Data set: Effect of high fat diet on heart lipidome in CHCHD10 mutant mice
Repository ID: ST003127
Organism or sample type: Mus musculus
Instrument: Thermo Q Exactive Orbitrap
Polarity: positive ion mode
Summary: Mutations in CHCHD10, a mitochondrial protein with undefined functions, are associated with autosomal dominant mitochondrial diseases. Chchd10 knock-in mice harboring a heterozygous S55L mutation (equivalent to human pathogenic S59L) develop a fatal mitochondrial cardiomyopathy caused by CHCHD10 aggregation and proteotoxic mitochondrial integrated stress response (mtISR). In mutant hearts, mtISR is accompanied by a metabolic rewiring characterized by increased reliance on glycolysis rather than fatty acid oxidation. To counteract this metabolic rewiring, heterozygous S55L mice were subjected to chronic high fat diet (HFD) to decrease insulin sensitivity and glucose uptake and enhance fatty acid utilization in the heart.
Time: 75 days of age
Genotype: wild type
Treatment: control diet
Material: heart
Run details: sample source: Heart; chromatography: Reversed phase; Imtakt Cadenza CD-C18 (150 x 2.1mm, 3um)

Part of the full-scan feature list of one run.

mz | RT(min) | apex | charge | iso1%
637.6119 | 23.14 | 1.0e6 | - | -
678.6754 | 23.14 | 8.9e5 | - | -
689.6434 | 23.16 | 7.4e5 | - | -
593.5864 | 23.16 | 6.0e5 | - | -
1018.8197 | 23.16 | 5.3e5 | - | -
624.5059 | 23.16 | 5.0e5 | - | -
578.5221 | 23.18 | 3.1e6 | - | -
890.7230 | 23.18 | 1.1e6 | 1 | 56
383.3304 | 23.18 | 6.6e5 | - | -
636.5542 | 23.18 | 5.4e5 | - | -
618.5129 | 23.18 | 4.5e5 | - | -
1069.3489 | 23.18 | 4.5e5 | 1 | 90
645.6177 | 23.18 | 4.3e5 | - | -
844.7140 | 23.18 | 3.7e5 | - | -
940.7386 | 23.20 | 5.3e5 | - | -
619.6008 | 23.20 | 5.1e5 | - | -
938.7798 | 23.20 | 4.2e5 | - | -
1068.3487 | 23.20 | 4.1e5 | - | -
565.5665 | 23.20 | 3.1e5 | - | -
633.6369 | 23.20 | 2.9e5 | - | -
629.5492 | 23.22 | 4.0e6 | 1 | 48
604.5375 | 23.22 | 3.7e6 | 1 | 23
788.6749 | 23.22 | 1.2e6 | 1 | 59
663.6276 | 23.22 | 7.0e5 | - | -
865.7088 | 23.22 | 6.8e5 | - | -
648.7379 | 23.22 | 5.5e5 | - | -
473.3986 | 23.22 | 4.3e5 | - | -
732.7221 | 23.22 | 3.7e5 | 1 | 69
754.7280 | 23.22 | 3.6e5 | - | -
787.6041 | 23.22 | 3.6e5 | - | -
1083.8533 | 23.22 | 3.5e5 | - | -
873.7534 | 23.22 | 3.3e5 | - | -
996.3276 | 23.22 | 3.2e5 | - | -
766.5805 | 23.22 | 3.0e5 | - | -
794.7587 | 23.22 | 2.9e5 | - | -
707.6736 | 23.22 | 2.7e5 | - | -
1000.8891 | 23.22 | 2.4e5 | - | -
290.2686 | 23.22 | 2.4e5 | - | -
1121.9956 | 23.22 | 2.4e5 | - | -
736.6800 | 23.22 | 2.4e5 | - | -
992.7694 | 23.24 | 2.7e6 | 1 | 78
1032.8347 | 23.24 | 2.6e6 | 1 | 69
842.7082 | 23.24 | 2.3e6 | 1 | 52
838.6931 | 23.24 | 6.4e5 | - | -
710.6652 | 23.24 | 6.0e5 | - | -
894.8086 | 23.24 | 5.3e5 | 1 | 67
635.5408 | 23.24 | 4.9e5 | - | -
385.2731 | 23.24 | 4.9e5 | - | -
997.8679 | 23.24 | 4.7e5 | - | -
921.8286 | 23.24 | 4.5e5 | - | -
549.4874 | 23.24 | 4.3e5 | - | -
822.7533 | 23.24 | 4.0e5 | 1 | 50
810.7170 | 23.24 | 3.9e5 | 1 | 50
634.5406 | 23.24 | 3.7e5 | - | -
618.6179 | 23.24 | 3.7e5 | - | -
738.0579 | 23.24 | 3.6e5 | - | -
921.3112 | 23.24 | 3.2e5 | - | -
684.6506 | 23.24 | 3.1e5 | - | -
710.6292 | 23.24 | 2.9e5 | - | -
777.6791 | 23.24 | 2.7e5 | - | -
653.5476 | 23.24 | 2.6e5 | - | -
587.5401 | 23.24 | 2.6e5 | - | -
900.7704 | 23.24 | 2.6e5 | - | -
1042.7846 | 23.24 | 2.6e5 | - | -
704.6907 | 23.24 | 2.5e5 | - | -
724.7166 | 23.26 | 1.2e6 | 1 | 62
680.6911 | 23.26 | 5.7e5 | 1 | 48
522.5607 | 23.26 | 4.7e5 | 1 | 49
341.3046 | 23.26 | 4.0e5 | - | -
956.8030 | 23.26 | 3.6e5 | 1 | 77
537.5355 | 23.26 | 2.6e5 | - | -
617.5131 | 23.26 | 2.3e5 | - | -
606.5518 | 23.26 | 2.2e5 | - | -
712.6445 | 23.28 | 2.8e6 | 1 | 54
765.5770 | 23.28 | 9.2e5 | - | -
838.7476 | 23.28 | 7.8e5 | 1 | 46
794.6454 | 23.28 | 7.7e5 | - | -
1023.8825 | 23.28 | 3.6e5 | 1 | 93
551.5034 | 23.28 | 3.0e5 | - | -
710.7015 | 23.28 | 2.8e5 | - | -
802.6899 | 23.28 | 2.4e5 | - | -
398.4354 | 23.28 | 2.4e5 | - | -
282.2788 | 23.28 | 2.2e5 | - | -
1070.8503 | 23.30 | 2.5e6 | 1 | 70
1008.8348 | 23.30 | 1.1e6 | 1 | 70
664.4563 | 23.30 | 9.3e5 | - | -
1100.8617 | 23.30 | 8.3e5 | 1 | 64
788.6153 | 23.30 | 8.1e5 | - | -
786.6000 | 23.30 | 6.7e5 | - | -
836.6127 | 23.30 | 6.0e5 | - | -
920.8221 | 23.30 | 5.9e5 | - | -
607.5650 | 23.30 | 3.9e5 | 1 | 47
776.6755 | 23.30 | 3.4e5 | - | -
948.9668 | 23.30 | 2.8e5 | 1 | 70
964.7945 | 23.30 | 2.8e5 | - | -
630.6181 | 23.30 | 2.6e5 | - | -
827.7686 | 23.30 | 2.5e5 | - | -
916.7948 | 23.32 | 1.9e6 | 1 | 64
942.7528 | 23.32 | 1.6e6 | 1 | 68
870.6953 | 23.32 | 1.2e6 | 1 | 68
916.7384 | 23.32 | 1.1e6 | 1 | 77
1034.8445 | 23.32 | 6.2e5 | 1 | 36
940.7853 | 23.32 | 5.2e5 | - | -
680.4794 | 23.32 | 3.2e5 | - | -
776.7490 | 23.32 | 2.2e5 | - | -
890.7795 | 23.34 | 2.6e6 | 1 | 53
864.7639 | 23.34 | 1.3e6 | 1 | 62
338.3412 | 23.34 | 8.1e5 | 1 | 27
1059.8497 | 23.34 | 7.9e5 | - | -
802.7643 | 23.34 | 5.9e5 | 1 | 57
750.6963 | 23.34 | 5.5e5 | 1 | 55
642.6029 | 23.34 | 3.3e5 | - | -
715.6577 | 23.34 | 2.9e5 | 1 | 54
793.6127 | 23.34 | 2.6e5 | - | -
944.8214 | 23.34 | 2.4e5 | 1 | 69
854.7428 | 23.34 | 2.3e5 | - | -
643.6050 | 23.34 | 2.3e5 | - | -
758.2209 | 23.34 | 2.3e5 | - | -
860.7331 | 23.34 | 2.2e5 | - | -
856.7230 | 23.36 | 1.8e6 | 1 | 63
1018.7824 | 23.36 | 9.1e5 | 1 | 67
1044.7976 | 23.36 | 8.5e5 | 1 | 79
661.9510 | 23.36 | 5.1e5 | - | -
828.7786 | 23.36 | 3.5e5 | 1 | 61
698.2546 | 23.36 | 3.3e5 | - | -
832.8826 | 23.36 | 3.1e5 | 1 | 56
1076.8617 | 23.36 | 3.0e5 | 1 | 74
858.4506 | 23.36 | 2.7e5 | - | -
922.8354 | 23.36 | 2.5e5 | - | -
840.7074 | 23.38 | 2.2e6 | 1 | 57
724.6806 | 23.38 | 1.4e6 | 1 | 44
726.6595 | 23.38 | 8.8e5 | 1 | 47
1046.8537 | 23.38 | 5.9e5 | 1 | 87
940.7940 | 23.38 | 4.7e5 | - | -
412.4509 | 23.38 | 3.7e5 | - | -
996.8364 | 23.38 | 3.0e5 | - | -
768.7430 | 23.38 | 3.0e5 | 1 | 60
970.8207 | 23.38 | 2.9e5 | - | -
842.7225 | 23.40 | 4.2e6 | 1 | 66
782.5703 | 23.40 | 8.8e5 | 1 | 46
664.7322 | 23.40 | 7.6e5 | 1 | 58
673.6485 | 23.40 | 6.7e5 | 1 | 38
698.6647 | 23.40 | 6.0e5 | 1 | 61
738.7309 | 23.40 | 5.5e5 | 1 | 55
808.5815 | 23.40 | 5.2e5 | - | -
896.7105 | 23.40 | 4.6e5 | 1 | 55
784.5831 | 23.40 | 4.3e5 | - | -
758.5679 | 23.40 | 4.0e5 | - | -
694.7057 | 23.40 | 3.6e5 | 1 | 42
808.6607 | 23.40 | 3.4e5 | 1 | 81
734.5688 | 23.40 | 3.4e5 | 2 | 90
790.5367 | 23.40 | 3.1e5 | - | -
832.5832 | 23.40 | 2.5e5 | - | -
1114.8762 | 23.40 | 2.5e5 | 1 | 84
762.5927 | 23.40 | 2.3e5 | - | -
892.7377 | 23.42 | 3.8e6 | 1 | 77
1084.8659 | 23.42 | 2.4e6 | 1 | 70
665.6435 | 23.42 | 1.8e6 | 1 | 49
752.6754 | 23.42 | 1.5e6 | 1 | 53
691.6594 | 23.42 | 1.1e6 | 1 | 49
647.6329 | 23.42 | 9.5e5 | - | -
313.2733 | 23.42 | 4.6e5 | - | -
682.6702 | 23.42 | 3.7e5 | - | -
904.9407 | 23.42 | 3.4e5 | 1 | 60
866.7223 | 23.44 | 2.9e6 | 1 | 64
708.6856 | 23.44 | 3.8e5 | 1 | 63
490.4251 | 23.44 | 3.3e5 | - | -
776.5576 | 23.44 | 3.2e5 | - | -
1022.8521 | 23.44 | 2.5e5 | 1 | 81
918.7534 | 23.46 | 4.3e6 | 1 | 65
781.6484 | 23.46 | 3.2e6 | 1 | 56
621.6174 | 23.46 | 3.6e5 | - | -
529.4395 | 23.46 | 3.6e5 | - | -
639.6280 | 23.46 | 3.5e5 | - | -
825.6862 | 23.46 | 2.4e5 | - | -
950.7316 | 23.46 | 2.3e5 | - | -
706.7062 | 23.46 | 2.2e5 | - | -
778.6913 | 23.48 | 1.8e6 | 1 | 55
790.7631 | 23.48 | 5.2e5 | 1 | 45
515.4246 | 23.48 | 4.1e5 | 1 | 39
1020.8000 | 23.50 | 1.8e6 | 1 | 84
1010.8509 | 23.50 | 8.3e5 | 1 | 54
1060.8647 | 23.50 | 7.8e5 | 1 | 72
1051.9122 | 23.50 | 3.7e5 | - | -
1025.8972 | 23.50 | 3.0e5 | - | -
870.7399 | 23.52 | 3.2e6 | - | -
892.7938 | 23.52 | 1.9e6 | 1 | 69
918.8088 | 23.52 | 1.5e6 | 1 | 77
804.7071 | 23.52 | 1.1e6 | - | -
1046.8129 | 23.52 | 8.1e5 | 1 | 95
984.8342 | 23.52 | 6.7e5 | 1 | 68
830.7221 | 23.52 | 5.5e5 | 1 | 58
942.8090 | 23.52 | 4.2e5 | 1 | 86
754.6502 | 23.52 | 3.4e5 | 1 | 67
973.7238 | 23.52 | 2.7e5 | - | -
866.7781 | 23.54 | 6.3e5 | 1 | 84
752.7472 | 23.54 | 6.2e5 | - | -
373.2369 | 23.54 | 6.0e5 | - | -
771.6466 | 23.54 | 6.0e5 | 1 | 32
663.9485 | 23.54 | 4.8e5 | - | -
712.6797 | 23.54 | 3.6e5 | 1 | 51
657.4872 | 23.54 | 3.4e5 | - | -
481.3307 | 23.54 | 3.4e5 | - | -
439.2840 | 23.54 | 3.3e5 | - | -
822.7904 | 23.54 | 2.2e5 | - | -
965.8140 | 23.56 | 3.7e6 | 1 | 31
936.7790 | 23.56 | 3.0e6 | 1 | 58
923.7539 | 23.56 | 2.9e6 | 1 | 91
781.6121 | 23.56 | 2.4e6 | 1 | 72
603.4401 | 23.56 | 2.1e6 | 1 | 63
671.5025 | 23.56 | 1.9e6 | 1 | 57
467.3152 | 23.56 | 1.9e6 | 1 | 28
645.4870 | 23.56 | 1.7e6 | 1 | 59
577.4249 | 23.56 | 1.5e6 | 1 | 51
509.3624 | 23.56 | 1.3e6 | 1 | 40
591.4406 | 23.56 | 1.2e6 | 1 | 40
455.3151 | 23.56 | 1.2e6 | 1 | 34
739.5649 | 23.56 | 1.2e6 | - | -
523.3780 | 23.56 | 1.1e6 | 1 | 47
441.2995 | 23.56 | 1.1e6 | 1 | 41
740.5681 | 23.56 | 1.0e6 | 1 | 33
395.3667 | 23.56 | 7.0e5 | - | -
685.5180 | 23.56 | 5.7e5 | 1 | 56
507.3467 | 23.56 | 5.7e5 | - | -
547.4716 | 23.56 | 5.3e5 | - | -
1098.8815 | 23.56 | 4.7e5 | - | -
891.7209 | 23.56 | 4.7e5 | - | -
575.4089 | 23.56 | 4.6e5 | 1 | 30
563.4082 | 23.56 | 4.5e5 | - | -
545.5075 | 23.56 | 4.0e5 | - | -
589.4250 | 23.56 | 3.7e5 | 1 | 33
495.3464 | 23.56 | 3.6e5 | - | -
900.8007 | 23.56 | 3.3e5 | - | -
740.6753 | 23.58 | 4.2e6 | 1 | 49
964.8100 | 23.58 | 3.5e6 | - | -
713.5495 | 23.58 | 2.7e6 | 1 | 54
535.3778 | 23.58 | 2.0e6 | 1 | 47
909.7451 | 23.58 | 1.5e6 | 1 | 42
901.6456 | 23.58 | 1.4e6 | 1 | 89
399.2524 | 23.58 | 1.2e6 | 1 | 28
659.5023 | 23.58 | 1.1e6 | 1 | 51
727.5651 | 23.58 | 1.1e6 | 1 | 70
831.6632 | 23.58 | 7.7e5 | 1 | 52
388.3416 | 23.58 | 7.0e5 | - | -
667.6172 | 23.58 | 6.9e5 | 1 | 52
767.5964 | 23.58 | 6.4e5 | 1 | 70
906.7309 | 23.58 | 6.3e5 | - | -
805.7098 | 23.58 | 5.9e5 | - | -
807.6273 | 23.58 | 5.8e5 | 1 | 73
845.6779 | 23.58 | 5.5e5 | - | -
797.6638 | 23.58 | 5.5e5 | - | -
327.3042 | 23.58 | 5.4e5 | - | -
753.5806 | 23.58 | 4.9e5 | 1 | 52
387.2526 | 23.58 | 4.8e5 | - | -
708.7214 | 23.58 | 4.2e5 | - | -
521.4559 | 23.58 | 4.1e5 | - | -
495.4405 | 23.58 | 4.0e5 | - | -
699.5336 | 23.58 | 3.8e5 | 1 | 40
1019.7986 | 23.58 | 3.7e5 | - | -
341.3200 | 23.58 | 3.6e5 | - | -
631.4708 | 23.58 | 3.5e5 | - | -
259.2417 | 23.58 | 3.4e5 | - | -
1036.8642 | 23.58 | 3.3e5 | - | -
617.4559 | 23.58 | 3.2e5 | - | -
477.4452 | 23.58 | 3.1e5 | - | -
946.8391 | 23.58 | 2.7e5 | - | -
945.8224 | 23.58 | 2.4e5 | - | -
823.6782 | 23.60 | 9.8e5 | 1 | 70
862.7842 | 23.60 | 7.7e5 | - | -
880.7890 | 23.60 | 6.9e5 | - | -
331.1901 | 23.60 | 4.9e5 | - | -
643.4713 | 23.60 | 4.6e5 | - | -
613.5703 | 23.60 | 3.7e5 | - | -
549.3937 | 23.60 | 3.6e5 | - | -
751.5613 | 23.60 | 3.3e5 | - | -
804.7789 | 23.62 | 1.0e6 | 1 | 58
949.7249 | 23.62 | 5.9e5 | 1 | 53
632.5279 | 23.62 | 5.2e5 | - | -
846.6831 | 23.62 | 5.0e5 | - | -
753.7509 | 23.62 | 4.1e5 | - | -
526.4310 | 23.62 | 3.6e5 | - | -
865.5529 | 23.64 | 2.9e6 | 1 | 36
1022.8147 | 23.64 | 2.2e6 | - | -
550.5915 | 23.64 | 1.4e6 | 1 | 51
849.6939 | 23.64 | 1.4e6 | 1 | 56
830.7946 | 23.64 | 5.7e5 | 1 | 52
1138.8792 | 23.64 | 5.3e5 | 1 | 87
932.7682 | 23.64 | 3.1e5 | - | -
832.5832 | 23.64 | 2.7e5 | - | -
677.9983 | 23.64 | 2.4e5 | - | -
874.9301 | 23.66 | 3.1e5 | - | -
766.7640 | 23.66 | 2.8e5 | - | -
946.9890 | 23.66 | 2.5e5 | - | -
1048.8296 | 23.68 | 9.2e5 | 1 | 80
975.7383 | 23.68 | 6.0e5 | 1 | 83
929.8352 | 23.68 | 5.8e5 | - | -
891.6822 | 23.68 | 3.6e5 | 1 | 76
501.4081 | 23.68 | 3.5e5 | - | -
664.9451 | 23.68 | 3.2e5 | - | -
856.8114 | 23.68 | 2.9e5 | - | -
722.7378 | 23.68 | 2.6e5 | - | -
438.3785 | 23.68 | 2.3e5 | - | -
754.6911 | 23.70 | 3.2e6 | 1 | 49
1023.8181 | 23.70 | 1.7e6 | - | -
875.7087 | 23.70 | 1.5e6 | 1 | 50
1016.8613 | 23.70 | 6.8e5 | 1 | 63
899.7096 | 23.70 | 6.3e5 | 1 | 68
939.8193 | 23.70 | 5.6e5 | - | -
873.6946 | 23.70 | 4.7e5 | 1 | 50
941.6998 | 23.70 | 4.2e5 | 1 | 70
824.7678 | 23.70 | 4.0e5 | - | -
369.3512 | 23.70 | 4.0e5 | - | -
1014.8457 | 23.70 | 3.9e5 | - | -
963.8180 | 23.70 | 3.3e5 | - | -
979.8493 | 23.70 | 3.3e5 | - | -
752.7117 | 23.70 | 3.0e5 | - | -
1028.8620 | 23.70 | 2.7e5 | - | -
468.3892 | 23.70 | 2.5e5 | - | -
739.0551 | 23.70 | 2.5e5 | - | -
699.2551 | 23.70 | 2.4e5 | - | -
734.7381 | 23.70 | 2.4e5 | - | -
925.7237 | 23.72 | 1.5e6 | 1 | 59
409.3825 | 23.72 | 8.7e5 | 1 | 34
954.8473 | 23.72 | 7.7e5 | 1 | 78
1030.8783 | 23.72 | 7.4e5 | 1 | 90
988.8319 | 23.72 | 6.8e5 | 1 | 68
1004.8622 | 23.72 | 6.6e5 | 1 | 64
967.7148 | 23.72 | 5.5e5 | - | -
991.8507 | 23.72 | 4.9e5 | - | -
1001.7552 | 23.72 | 3.4e5 | 1 | 74
772.2736 | 23.72 | 2.5e5 | - | -
951.7398 | 23.74 | 1.8e6 | 1 | 72
874.7841 | 23.74 | 3.6e5 | - | -
1038.8817 | 23.74 | 2.7e5 | - | -
1033.0608 | 23.74 | 2.5e5 | 1 | 78
769.5566 | 23.74 | 2.3e5 | - | -
811.6780 | 23.74 | 2.3e5 | - | -
1003.8499 | 23.74 | 2.2e5 | - | -
426.4664 | 23.76 | 9.6e5 | 1 | 34
392.2870 | 23.76 | 2.7e5 | - | -
990.8473 | 23.78 | 5.7e5 | - | -
1114.8783 | 23.78 | 3.1e5 | 1 | 98
1053.9281 | 23.78 | 2.3e5 | - | -
785.6612 | 23.78 | 2.1e5 | - | -
807.7258 | 23.80 | 2.6e6 | - | -
832.7378 | 23.80 | 2.6e6 | 1 | 66
858.7534 | 23.80 | 1.9e6 | 1 | 58
884.7655 | 23.80 | 1.2e6 | 1 | 68
920.8241 | 23.80 | 9.2e5 | 1 | 53
706.6489 | 23.80 | 8.4e5 | 1 | 56
993.7290 | 23.80 | 3.4e5 | 1 | 57
1042.8770 | 23.80 | 2.8e5 | 1 | 57
901.7241 | 23.82 | 1.6e6 | 1 | 60
977.7552 | 23.82 | 8.9e5 | 1 | 71
908.7703 | 23.82 | 8.6e5 | 1 | 77
934.7847 | 23.82 | 8.0e5 | 1 | 49
1003.7703 | 23.82 | 5.8e5 | 1 | 75
894.8093 | 23.82 | 5.2e5 | - | -
917.6985 | 23.82 | 4.2e5 | 1 | 85
1056.8923 | 23.82 | 3.9e5 | 1 | 61
944.7173 | 23.82 | 3.8e5 | - | -
736.7534 | 23.82 | 3.7e5 | 1 | 58
1012.8652 | 23.82 | 2.9e5 | - | -
1082.9082 | 23.82 | 2.7e5 | - | -
482.4046 | 23.84 | 3.0e5 | - | -
799.6770 | 23.86 | 2.8e6 | 1 | 50
1024.8304 | 23.86 | 2.6e6 | 1 | 88
838.7825 | 23.86 | 6.4e5 | 1 | 43
851.7857 | 23.86 | 4.7e5 | - | -
536.1649 | 23.86 | 3.2e5 | - | -
610.1838 | 23.86 | 3.2e5 | - | -
884.8417 | 23.86 | 3.0e5 | - | -
890.8155 | 23.88 | 3.1e6 | 1 | 60
575.5030 | 23.88 | 2.5e6 | 1 | 46
549.4874 | 23.88 | 2.4e6 | 1 | 38
864.7993 | 23.88 | 1.7e6 | 1 | 68
547.4715 | 23.88 | 1.5e6 | 1 | 47
521.4558 | 23.88 | 1.5e6 | 1 | 33
867.6814 | 23.88 | 1.3e6 | 1 | 64
841.6649 | 23.88 | 1.1e6 | 1 | 61
852.7977 | 23.88 | 7.6e5 | - | -
858.8259 | 23.88 | 5.2e5 | 1 | 64
1090.8768 | 23.88 | 4.8e5 | - | -
904.8304 | 23.90 | 3.5e6 | 1 | 63
916.8316 | 23.90 | 3.4e6 | 1 | 57
878.8139 | 23.90 | 1.9e6 | 1 | 64
889.8056 | 23.90 | 1.4e6 | - | -
836.7711 | 23.90 | 1.3e6 | - | -
523.4718 | 23.90 | 1.2e6 | 1 | 47
573.4873 | 23.90 | 8.8e5 | - | -
574.4908 | 23.90 | 8.1e5 | - | -
808.5823 | 23.90 | 6.6e5 | - | -
773.6626 | 23.90 | 6.0e5 | - | -
1050.8429 | 23.90 | 5.9e5 | 1 | 87
495.4402 | 23.90 | 5.5e5 | - | -
812.6122 | 23.90 | 4.7e5 | - | -
758.5691 | 23.90 | 4.7e5 | - | -
960.7995 | 23.90 | 4.4e5 | - | -
764.5228 | 23.90 | 3.7e5 | - | -
914.8175 | 23.92 | 1.9e6 | 1 | 82
